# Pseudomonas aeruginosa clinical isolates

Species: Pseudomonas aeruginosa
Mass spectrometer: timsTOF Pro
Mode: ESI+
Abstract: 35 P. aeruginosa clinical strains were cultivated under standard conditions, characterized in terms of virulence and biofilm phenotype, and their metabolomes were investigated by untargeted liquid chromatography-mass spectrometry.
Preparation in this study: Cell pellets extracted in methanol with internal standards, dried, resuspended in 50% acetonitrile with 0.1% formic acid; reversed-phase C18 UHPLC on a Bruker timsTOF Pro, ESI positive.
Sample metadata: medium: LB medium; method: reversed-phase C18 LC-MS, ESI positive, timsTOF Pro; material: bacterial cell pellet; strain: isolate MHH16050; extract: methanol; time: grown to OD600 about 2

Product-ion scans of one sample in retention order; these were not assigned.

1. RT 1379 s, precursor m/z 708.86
226.71   100
91.46   56
158.95   18
363.09   12
708.69   6
156.95   6
293.74   4
294.76   4
227.71   4
706.61   4

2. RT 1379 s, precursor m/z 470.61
470.61   100
329.13   21
130.16   13
184.93   12
330.14   11
266.91   11
130.17   10
133.23   10
158.95   9
93.44   9

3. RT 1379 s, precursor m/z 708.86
226.71   100
91.46   55
158.95   15
363.09   12
708.68   7
708.59   4
177.01   3
156.95   3
224.70   3
83.61   2

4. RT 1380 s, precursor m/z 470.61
470.61   100
101.46   23
158.95   22
91.46   20
197.79   18
265.72   18
329.13   18
133.23   17
470.75   16
470.64   15

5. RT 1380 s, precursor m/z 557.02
557.02   100
226.71   10
555.17   10
557.13   5
216.69   4
158.95   4
59.82   4
81.51   4
555.08   3
168.08   3

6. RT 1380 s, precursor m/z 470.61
470.61   100
130.16   53
470.74   27
188.86   26
91.45   20
215.95   19
71.74   18
329.13   18
158.09   16
226.71   15

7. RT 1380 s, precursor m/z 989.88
91.46   100
226.71   50
158.95   34
363.09   23
431.72   16
156.95   16
500.61   11
569.78   10
294.75   8
498.57   6

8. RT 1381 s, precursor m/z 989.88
91.46   100
158.95   49
226.71   45
431.72   36
363.09   28
156.95   24
500.61   14
429.68   10
432.73   6
231.85   6

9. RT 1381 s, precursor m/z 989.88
91.46   100
226.71   43
158.95   38
363.10   33
431.72   26
500.61   13
708.86   8
294.75   7
162.02   7
156.95   7

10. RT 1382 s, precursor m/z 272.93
272.93   100
159.05   25
147.06   10
174.97   8
132.12   7
272.97   7
101.47   6
172.00   6
226.78   5
125.33   5

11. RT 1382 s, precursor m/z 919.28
91.46   100
226.71   67
363.09   40
431.72   28
158.95   22
500.61   11
429.69   10
156.95   9
224.70   7
287.99   7

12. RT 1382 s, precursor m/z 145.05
132.12   100
63.65   77
122.19   26
104.32   12
133.11   4
123.19   1

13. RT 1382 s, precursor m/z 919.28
91.46   100
226.71   71
363.09   47
158.95   40
431.72   35
156.95   31
498.57   13
294.75   11
429.68   11
227.71   9

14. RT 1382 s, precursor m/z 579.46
579.46   100
579.63   26
579.49   19
577.57   10
226.70   7
183.98   6
91.46   5
89.55   5
302.82   5
577.36   4

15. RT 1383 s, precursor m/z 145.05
132.12   100
63.65   67
122.19   30
104.32   15
133.11   2

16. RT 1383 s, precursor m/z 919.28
91.46   100
226.70   59
158.95   37
363.09   28
431.72   26
156.95   24
294.75   7
429.68   6
193.94   4
132.23   4

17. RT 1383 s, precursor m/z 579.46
579.46   100
577.57   22
579.49   20
579.62   17
226.70   10
175.97   4
579.54   4
252.88   3
288.93   3
407.87   3

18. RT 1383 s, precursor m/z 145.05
63.65   100
132.12   65
122.19   24
104.32   8
133.11   2
123.19   1
58.83   1

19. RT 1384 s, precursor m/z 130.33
88.62   100
130.33   57
46.92   56
59.82   18
60.79   14
84.62   10
86.62   7
63.65   7

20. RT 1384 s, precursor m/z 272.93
272.93   100
168.02   14
141.15   11
172.00   11
136.13   10
137.21   9
130.23   8
214.84   8
145.12   8
159.05   7

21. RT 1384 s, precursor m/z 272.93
272.93   100
185.99   12
171.99   11
159.05   10
174.97   7
81.51   7
135.24   7
272.97   7
147.12   5
68.69   5

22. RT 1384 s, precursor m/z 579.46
579.46   100
579.62   40
579.48   23
577.57   21
579.53   13
67.74   7
45.90   6
174.04   6
119.22   6
313.04   5

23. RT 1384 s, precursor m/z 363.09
91.46   100
158.95   45
226.71   11

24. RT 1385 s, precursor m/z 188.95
188.95   100
171.01   43
169.01   20
118.32   20
91.53   14
144.15   14
172.02   12
106.42   10
79.64   10
134.20   7

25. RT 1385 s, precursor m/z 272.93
272.93   100
185.87   7
104.42   7
108.42   7
174.97   7
67.74   6
178.99   6
272.89   6
163.07   6
225.91   5

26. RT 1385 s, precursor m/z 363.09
91.46   100
158.95   34
226.71   11
159.95   2
227.71   1

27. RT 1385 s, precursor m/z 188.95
188.95   100
171.02   65
169.01   32
91.53   25
143.15   23
118.32   23
89.54   19
172.02   13
170.01   11
90.54   11

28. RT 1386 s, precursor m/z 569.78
226.71   100
91.46   56
158.95   25
569.45   3
101.46   2
294.76   2
156.95   2
310.19   2
363.10   2
224.70   2

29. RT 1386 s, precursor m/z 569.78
226.71   100
91.46   30
158.95   21
227.71   4
569.44   3
294.76   2
101.46   2
292.73   2
228.71   1
156.95   1

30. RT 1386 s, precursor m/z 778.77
226.71   100
91.46   68
158.95   18
363.09   13
292.74   12
294.76   10
431.71   8
227.71   6
156.95   5
165.07   5
